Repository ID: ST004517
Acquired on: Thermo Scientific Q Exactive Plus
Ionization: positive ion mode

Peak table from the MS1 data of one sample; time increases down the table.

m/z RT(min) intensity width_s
629.3849 10.81 1.1e6 3
623.8911 10.81 1.0e6 4
619.6343 10.81 9.9e5 3
480.8038 10.81 9.8e5 3
611.1207 10.81 9.3e5 3
615.1267 10.81 9.1e5 3
623.6401 10.81 8.0e5 4
590.8599 10.81 7.9e5 6
605.1220 10.81 7.7e5 6
610.8694 10.81 7.7e5 4
591.1107 10.81 7.6e5 6
506.5259 10.81 7.4e5 5
492.5033 10.81 7.3e5 4
619.3853 10.81 7.3e5 3
605.3737 10.81 7.2e5 6
492.3017 10.81 6.8e5 2
488.8975 10.81 6.7e5 3
499.3140 10.81 6.6e5 4
623.7091 10.81 6.5e5 4
601.1160 10.81 6.3e5 5
610.1312 10.81 6.3e5 5
489.0981 10.81 6.2e5 3
489.2989 10.81 6.1e5 3
495.9090 10.81 6.0e5 4
618.0336 10.81 5.8e5 4
502.7194 10.81 5.7e5 4
502.5187 10.81 5.7e5 3
596.6090 10.81 5.7e5 6
495.7083 10.81 5.1e5 4
492.7043 10.81 4.7e5 4
604.6937 10.81 4.7e5 4
651.3742 10.82 3.0e6 5
642.8610 10.82 1.1e6 5
614.3380 10.82 1.1e6 6
585.8362 10.82 1.0e6 4
596.8595 10.82 8.9e5 5
671.4002 10.82 7.2e5 4
592.6030 10.82 7.0e5 5
592.3521 10.82 6.7e5 5
634.3449 10.82 6.5e5 4
600.8652 10.82 5.8e5 6
577.3237 10.82 5.6e5 4
568.3087 10.82 5.0e5 5
501.3085 10.83 8.2e5 4
626.3837 10.83 7.8e5 4
497.9034 10.83 6.8e5 4
634.6466 10.83 6.7e5 4
498.1039 10.83 4.8e5 4
514.9298 10.85 2.6e6 4
514.7292 10.85 2.1e6 3
649.7354 10.85 2.0e6 4
639.1538 10.85 1.9e6 4
491.8103 10.85 1.9e6 4
515.1304 10.85 1.7e6 4
620.6357 10.85 1.7e6 6
638.9029 10.85 1.7e6 4
492.0611 10.85 1.6e6 4
620.8865 10.85 1.3e6 6
303.1703 10.85 1.2e6 4
511.5246 10.85 9.0e5 4
515.3310 10.85 8.4e5 4
602.1174 10.85 7.9e5 6
630.3892 10.85 7.5e5 5
601.8660 10.85 7.4e5 6
634.8968 10.85 7.3e5 4
622.1272 10.85 6.9e5 4
616.3799 10.85 6.9e5 6
630.6407 10.85 6.7e5 4
511.3240 10.85 6.7e5 3
501.1079 10.85 6.5e5 4
504.7139 10.85 6.3e5 4
621.8756 10.85 6.2e5 4
621.1375 10.85 6.1e5 5
639.6554 10.85 6.1e5 4
644.0600 10.85 6.1e5 4
500.1151 10.85 6.1e5 3
638.3854 10.85 6.0e5 4
626.1330 10.85 5.9e5 4
612.1227 10.85 5.9e5 5
616.1286 10.85 5.7e5 5
501.5091 10.85 5.7e5 4
603.6094 10.85 5.6e5 5
497.7026 10.85 5.4e5 4
507.9186 10.85 5.3e5 4
607.6153 10.85 5.2e5 5
508.1191 10.85 5.0e5 4
611.8720 10.85 4.8e5 5
625.0446 10.86 1.2e6 5
523.7352 10.87 2.3e6 4
523.5344 10.87 2.1e6 3
523.9357 10.87 1.9e6 3
650.1604 10.87 1.4e6 4
524.1363 10.87 1.1e6 3
649.9094 10.87 1.1e6 4
510.1139 10.87 8.9e5 4
506.7088 10.87 8.0e5 3
520.3300 10.87 7.5e5 4
468.2875 10.87 7.4e5 5
520.1292 10.87 7.0e5 3
506.5081 10.87 6.5e5 4
645.9038 10.87 6.4e5 4
516.9246 10.87 6.2e5 4
641.6473 10.87 6.0e5 4
513.5193 10.87 5.8e5 4
509.9133 10.87 5.7e5 4
633.1337 10.87 5.6e5 4
517.1250 10.87 5.5e5 4
520.5306 10.87 5.3e5 4
509.1214 10.87 5.3e5 5
510.3141 10.87 5.2e5 4
637.3909 10.87 5.2e5 4
637.1398 10.87 5.2e5 3
513.3187 10.87 5.2e5 4
513.7198 10.87 5.1e5 3
524.3369 10.87 5.1e5 3
516.7239 10.87 5.0e5 4
645.6529 10.87 5.0e5 3
673.3874 10.89 3.0e6 4
250.1123 10.89 1.6e6 4
631.6423 10.89 1.4e6 5
631.3915 10.89 1.3e6 5
664.8742 10.89 9.2e5 5
636.3511 10.89 9.0e5 8
613.1240 10.89 7.9e5 6
508.9208 10.89 7.7e5 4
506.9096 10.89 6.4e5 4
508.7201 10.89 6.3e5 5
627.3863 10.89 5.6e5 5
618.8729 10.89 5.5e5 5
627.1351 10.89 5.4e5 6
612.8729 10.89 5.3e5 6
656.3579 10.89 5.2e5 4
614.6163 10.89 5.0e5 4
632.8824 10.89 4.9e5 4
502.8170 10.90 2.0e6 4
503.0677 10.90 1.9e6 4
664.4110 10.90 1.3e6 4
639.7200 10.90 1.0e6 6
607.8491 10.90 8.6e5 5
598.8352 10.90 6.7e5 6
658.7358 10.90 5.9e5 3
623.8797 10.90 5.5e5 6
503.5693 10.90 5.0e5 4
498.5605 10.90 4.8e5 5
532.5404 10.91 2.4e6 4
532.3398 10.91 1.8e6 4
532.7409 10.91 1.8e6 4
661.1672 10.91 1.1e6 4
518.9194 10.91 1.1e6 3
515.5140 10.91 9.7e5 3
532.9415 10.91 9.3e5 4
525.7296 10.91 9.1e5 3
519.1200 10.91 8.4e5 3
529.1352 10.91 7.9e5 4
515.3134 10.91 7.9e5 4
518.7184 10.91 7.7e5 3
660.9165 10.91 7.5e5 4
522.3243 10.91 7.2e5 3
528.9344 10.91 7.1e5 3
515.7146 10.91 7.0e5 3
644.1405 10.91 6.7e5 3
522.5252 10.91 6.7e5 3
529.3361 10.91 6.5e5 4
648.3967 10.91 6.5e5 3
656.9103 10.91 6.4e5 2
517.5252 10.91 6.1e5 5
525.5291 10.91 6.0e5 4
648.1464 10.91 5.7e5 3
522.1240 10.91 5.7e5 3
652.6540 10.91 5.5e5 3
525.9306 10.91 5.1e5 3
642.6488 10.93 1.1e6 5
642.3981 10.93 1.1e6 5
517.7260 10.93 9.6e5 5
624.1305 10.93 6.4e5 6
517.9269 10.93 6.0e5 5
634.1355 10.93 4.8e5 4
695.4005 10.94 2.6e6 5
541.3455 10.94 2.2e6 4
514.0741 10.94 2.0e6 4
513.8234 10.94 1.9e6 4
354.2487 10.94 1.9e6 10
541.5460 10.94 1.7e6 4
541.1448 10.94 1.5e6 4
527.7242 10.94 1.0e6 4
537.9404 10.94 9.8e5 4
679.0865 10.94 9.7e5 3
524.3191 10.94 9.5e5 3
527.5234 10.94 9.4e5 3
686.8873 10.94 9.3e5 4
541.7465 10.94 9.1e5 3
672.1736 10.94 8.1e5 4
654.3941 10.94 7.9e5 5
534.5348 10.94 7.9e5 4
531.1297 10.94 7.9e5 4
538.1410 10.94 7.6e5 3
337.2221 10.94 7.6e5 10
482.9628 10.94 7.5e5 4
537.7393 10.94 7.4e5 4
524.1182 10.94 7.1e5 3
524.5198 10.94 6.6e5 4
671.9223 10.94 6.5e5 4
294.1548 10.94 6.2e5 7
678.3708 10.94 6.1e5 4
658.8658 10.94 6.0e5 7
531.3302 10.94 5.9e5 4
501.3045 10.94 5.7e5 4
530.9292 10.94 5.7e5 4
659.4039 10.94 5.7e5 6
509.5671 10.94 5.5e5 6
534.3343 10.94 5.3e5 4
524.7205 10.94 5.2e5 4
509.8178 10.94 4.9e5 4
528.1254 10.94 4.8e5 3
629.3615 10.95 1.5e6 5
653.6555 10.95 9.3e5 5
526.5310 10.95 9.0e5 5
527.9247 10.95 8.5e5 4
526.7319 10.95 8.4e5 4
653.4049 10.95 7.9e5 3
526.3310 10.95 7.9e5 5
534.7355 10.95 6.1e5 3
620.8483 10.95 5.8e5 5
635.1370 10.95 5.6e5 6
509.5048 10.95 5.3e5 4
634.8862 10.95 4.8e5 5
550.1507 10.97 2.1e6 4
589.3019 10.97 2.0e6 3
550.3513 10.97 1.4e6 4
543.3401 10.97 8.6e5 4
550.5520 10.97 7.8e5 4
539.9351 10.97 7.0e5 4
546.9462 10.97 7.0e5 4
540.1355 10.97 6.4e5 4
516.3164 10.97 6.1e5 6
543.5409 10.97 6.1e5 4
533.5257 10.97 5.0e5 4
682.9289 10.97 4.8e5 4
524.8299 10.98 2.0e6 4
525.0806 10.98 1.8e6 5
549.9501 10.98 1.4e6 4
84.0810 10.98 1.2e6 449
536.5295 10.98 1.2e6 4
533.1241 10.98 1.1e6 4
546.7456 10.98 8.8e5 4
533.3249 10.98 8.7e5 3
532.9235 10.98 8.2e5 4
536.7300 10.98 8.0e5 4
536.3285 10.98 7.8e5 3
664.6617 10.98 7.6e5 5
520.5733 10.98 7.0e5 3
543.1391 10.98 6.3e5 4
683.1800 10.98 6.2e5 4
546.5445 10.98 6.1e5 4
693.7617 10.98 5.4e5 4
539.7343 10.98 5.4e5 4
518.3098 10.98 5.2e5 3
520.8241 10.98 5.2e5 5
508.0541 10.98 5.1e5 3
525.5820 10.98 5.0e5 3
670.4101 10.98 4.9e5 3
507.8030 10.98 4.9e5 2
717.4134 10.99 2.1e6 5
535.3365 10.99 9.5e5 5
680.3770 10.99 7.9e5 8
535.1356 10.99 7.5e5 5
535.5371 10.99 7.5e5 5
497.6380 10.99 7.3e5 4
506.3117 10.99 6.6e5 4
506.5624 10.99 6.2e5 4
708.9003 10.99 6.0e5 5
484.2870 10.99 5.8e5 6
669.0707 10.99 5.4e5 6
558.9560 11.01 2.5e6 3
559.1566 11.01 1.7e6 3
558.7553 11.01 1.7e6 3
545.3343 11.01 1.1e6 4
245.1535 11.01 9.6e5 3
541.9292 11.01 9.2e5 3
555.5509 11.01 9.2e5 4
559.3572 11.01 8.8e5 3
555.7514 11.01 8.5e5 3
542.1299 11.01 8.4e5 3
552.1451 11.01 8.3e5 3
548.7399 11.01 8.0e5 3
545.5352 11.01 7.5e5 4
555.3502 11.01 7.1e5 3
541.7285 11.01 6.7e5 3
440.2611 11.01 6.7e5 4
552.3461 11.01 6.3e5 3
551.9445 11.01 6.1e5 3
548.9406 11.01 6.0e5 4
545.1335 11.01 5.9e5 4
545.7358 11.01 5.6e5 3
694.1862 11.01 5.5e5 3
693.9355 11.01 5.1e5 3
548.5393 11.01 4.9e5 3
555.9521 11.01 4.9e5 4
536.0870 11.02 2.1e6 3
535.8361 11.02 2.1e6 3
544.1412 11.02 1.3e6 4
543.9407 11.02 9.4e5 5
544.3426 11.02 7.8e5 4
536.5884 11.02 6.6e5 3
530.5203 11.02 6.5e5 3
675.6681 11.02 6.4e5 5
531.8305 11.02 5.9e5 4
523.3173 11.02 5.7e5 4
531.5796 11.02 5.3e5 5
527.5740 11.02 5.3e5 3
675.4179 11.02 5.1e5 5
523.0665 11.02 5.0e5 4
544.5429 11.02 4.9e5 4
708.4373 11.02 4.8e5 8
540.7361 11.02 4.7e5 5
567.7610 11.03 2.3e6 3
567.9617 11.03 1.7e6 3
567.5604 11.03 1.4e6 4
550.7342 11.03 1.2e6 3
202.2165 11.03 9.7e5 4
564.3560 11.03 9.5e5 3
554.1399 11.03 9.4e5 3
560.9508 11.03 8.2e5 3
568.1625 11.03 8.1e5 4
554.3401 11.03 7.9e5 3
550.5335 11.03 7.6e5 3
564.5565 11.03 7.5e5 3
550.9348 11.03 7.2e5 3
517.5689 11.03 7.0e5 4
517.3181 11.03 6.9e5 5
553.9389 11.03 6.7e5 4
561.1513 11.03 6.5e5 3
557.5455 11.03 6.4e5 4
560.7498 11.03 6.3e5 3
557.7459 11.03 5.9e5 3
683.7458 11.03 5.9e5 5
564.1550 11.03 5.7e5 3
551.1359 11.03 5.6e5 3
554.5411 11.03 5.5e5 3
557.3444 11.03 5.4e5 4
530.3186 11.03 5.2e5 5
564.7573 11.03 4.9e5 3
498.9624 11.05 1.6e6 4
739.4263 11.05 1.5e6 4
552.9464 11.05 1.2e6 5
552.7459 11.05 1.0e6 5
553.1474 11.05 9.1e5 5
512.3138 11.05 9.0e5 5
702.3900 11.05 7.8e5 14
538.3309 11.05 7.0e5 4
547.5949 11.05 6.4e5 4
534.3241 11.05 6.2e5 4
487.6101 11.05 6.1e5 3
542.5861 11.05 5.7e5 4
493.2870 11.05 5.3e5 4
549.5414 11.05 5.1e5 4
538.5805 11.05 5.1e5 4
730.9130 11.05 5.1e5 4
686.6746 11.05 4.9e5 4
576.5664 11.06 2.3e6 3
547.0936 11.06 2.1e6 4
546.8428 11.06 1.9e6 4
576.7670 11.06 1.8e6 3
576.3657 11.06 1.6e6 4
454.9365 11.06 1.0e6 5
576.9679 11.06 1.0e6 3
562.9453 11.06 9.0e5 3
573.1616 11.06 8.7e5 3
542.8370 11.06 7.0e5 4
562.7440 11.06 6.9e5 3
559.5399 11.06 6.9e5 3
528.3254 11.06 6.8e5 6
563.1458 11.06 6.6e5 4
569.7557 11.06 6.6e5 3
566.3508 11.06 6.4e5 4
559.7405 11.06 6.4e5 3
573.3625 11.06 6.3e5 4
559.3389 11.06 6.3e5 4
572.9601 11.06 5.2e5 4
569.9563 11.06 5.1e5 4
530.0669 11.06 5.0e5 3
566.1493 11.06 4.8e5 4
566.5510 11.06 4.8e5 6
559.9413 11.06 4.7e5 3
573.5632 11.06 4.7e5 3
561.7519 11.07 1.3e6 5
673.3875 11.07 1.1e6 5
561.9530 11.07 9.9e5 4
561.5514 11.07 9.1e5 6
528.5755 11.07 7.8e5 5
562.1535 11.07 5.7e5 4
442.3162 11.07 5.4e5 3
389.2684 11.07 4.8e5 6
585.3716 11.09 3.1e6 3
558.1006 11.09 2.8e6 3
513.6379 11.09 2.7e6 4
557.8496 11.09 2.4e6 4
585.5722 11.09 2.3e6 3
585.1711 11.09 2.1e6 3
570.5574 11.09 1.6e6 4
